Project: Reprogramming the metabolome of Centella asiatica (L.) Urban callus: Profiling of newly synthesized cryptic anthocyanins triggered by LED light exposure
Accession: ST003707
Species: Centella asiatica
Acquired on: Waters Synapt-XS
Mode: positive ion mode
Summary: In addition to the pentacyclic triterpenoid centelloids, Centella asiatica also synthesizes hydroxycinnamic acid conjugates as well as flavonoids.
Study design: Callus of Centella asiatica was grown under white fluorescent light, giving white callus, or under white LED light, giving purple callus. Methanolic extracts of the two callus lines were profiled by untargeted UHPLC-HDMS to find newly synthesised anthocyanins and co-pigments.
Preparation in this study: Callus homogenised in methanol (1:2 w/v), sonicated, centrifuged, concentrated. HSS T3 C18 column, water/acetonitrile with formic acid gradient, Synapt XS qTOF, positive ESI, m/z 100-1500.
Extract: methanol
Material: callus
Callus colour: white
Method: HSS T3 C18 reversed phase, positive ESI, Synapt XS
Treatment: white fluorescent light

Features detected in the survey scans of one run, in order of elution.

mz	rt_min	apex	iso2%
231.068	1.90	2.4e3	-
356.179	1.91	9.4e2	-
247.148	1.96	1.0e3	-
281.171	1.99	3.0e3	-
263.159	1.99	9.8e2	-
259.148	2.01	1.7e3	-
342.166	2.03	2.2e3	-
347.123	2.03	1.6e3	-
391.118	2.03	1.2e3	12
363.097	2.03	9.8e2	13
243.099	2.05	9.5e2	-
199.123	2.06	6.9e3	-
311.147	2.07	1.4e3	-
308.156	2.07	1.7e3	-
456.222	2.09	2.3e3	-
465.222	2.09	1.8e3	7
386.174	2.09	4.5e3	4
508.242	2.09	1.3e3	-
166.099	2.10	2.4e5	-
120.089	2.10	1.3e4	-
622.284	2.10	1.4e3	11
149.071	2.11	3.4e3	-
207.130	2.11	1.1e3	-
460.218	2.11	1.2e5	3
611.226	2.11	2.8e3	-
361.189	2.11	1.4e3	8
245.114	2.12	9.9e3	5
410.206	2.12	3.5e3	-
181.111	2.12	2.5e3	-
357.240	2.12	7.3e3	4
434.259	2.12	1.3e3	-
393.215	2.16	1.4e3	-
543.216	2.16	4.5e3	6
357.108	2.16	1.8e3	-
333.083	2.17	5.5e3	11
231.068	2.17	1.4e4	-
313.156	2.17	9.8e3	2
392.211	2.17	5.7e3	-
461.129	2.17	3.5e3	-
525.185	2.17	1.3e3	-
290.111	2.17	1.1e3	-
479.141	2.17	1.1e4	5
497.152	2.17	9.6e3	-
453.233	2.17	3.0e3	6
443.116	2.17	1.3e3	7
249.080	2.18	5.5e3	-
312.154	2.18	9.8e4	-
521.239	2.18	3.6e3	6
339.095	2.18	1.2e3	-
227.121	2.19	1.8e4	-
317.109	2.19	1.6e4	-
498.156	2.19	1.7e3	-
213.056	2.19	1.4e3	-
277.113	2.19	3.5e3	-
290.108	2.19	1.0e3	-
169.111	2.28	2.7e3	-
279.115	2.28	1.4e3	-
611.227	2.28	8.8e2	-
245.115	2.35	9.2e2	-
313.157	2.48	6.8e3	-
277.113	2.50	2.6e3	-
312.154	2.50	7.0e4	-
314.158	2.50	1.4e3	-
318.112	2.51	1.5e3	-
472.174	2.51	9.5e2	-
227.121	2.52	1.8e4	-
479.141	2.52	5.9e3	6
333.083	2.52	3.9e3	-
543.217	2.52	3.5e3	7
443.117	2.52	8.5e2	-
521.239	2.54	3.1e3	-
461.131	2.54	2.1e3	-
453.233	2.55	2.4e3	-
357.109	2.55	9.6e2	-
317.109	2.55	1.5e4	-
228.124	2.55	1.7e3	-
377.114	2.62	2.1e3	-
356.183	2.63	4.4e3	-
361.138	2.64	8.2e3	-
290.109	2.65	1.0e3	-
303.131	2.65	3.2e3	-
321.142	2.65	2.3e3	-
362.141	2.65	1.1e3	-
231.068	2.66	1.1e4	-
480.146	2.66	1.0e3	-
497.152	2.67	4.8e3	-
339.154	2.67	2.5e3	-
543.210	2.67	2.0e3	-
206.061	2.67	1.5e3	-
213.056	2.67	1.1e3	-
249.080	2.67	4.5e3	-
232.071	2.67	1.0e3	-
565.268	2.68	1.5e3	9
480.140	2.68	8.9e2	-
220.136	2.80	6.2e3	-
357.240	2.80	1.3e3	-
385.250	2.91	1.1e3	-
322.146	3.15	9.1e2	-
249.080	3.16	1.9e3	-
356.183	3.17	1.2e4	-
